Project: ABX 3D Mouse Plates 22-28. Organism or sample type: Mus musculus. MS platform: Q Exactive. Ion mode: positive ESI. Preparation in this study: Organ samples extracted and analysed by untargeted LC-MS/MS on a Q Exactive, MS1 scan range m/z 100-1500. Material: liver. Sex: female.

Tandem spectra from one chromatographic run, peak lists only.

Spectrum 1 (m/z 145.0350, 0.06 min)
mz=84.9597 int=137 / mz=97.0074 int=46 / mz=104.0085 int=37 / mz=121.9660 int=126
mz=122.0190 int=999

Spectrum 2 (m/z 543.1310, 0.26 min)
mz=72.0071 int=19 / mz=75.9682 int=17 / mz=95.9680 int=17 / mz=126.0045 int=18
mz=179.8831 int=19 / mz=274.7826 int=18 / mz=485.3014 int=114 / mz=543.1315 int=999

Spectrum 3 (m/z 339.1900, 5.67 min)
mz=60.8872 int=24 / mz=204.0291 int=28 / mz=321.2560 int=120 / mz=339.1933 int=999

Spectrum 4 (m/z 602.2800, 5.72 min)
mz=86.0964 int=124 / mz=99.0985 int=55 / mz=104.1068 int=999 / mz=317.1804 int=228

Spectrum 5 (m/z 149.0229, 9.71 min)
mz=121.0284 int=128 / mz=149.0232 int=999

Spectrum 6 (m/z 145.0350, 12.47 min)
mz=55.9348 int=48 / mz=62.9294 int=116 / mz=72.9372 int=57 / mz=84.9597 int=141
mz=90.9477 int=69 / mz=97.0075 int=65 / mz=103.9554 int=86 / mz=118.9670 int=76
mz=121.9660 int=834 / mz=122.0191 int=999 / mz=126.9555 int=69
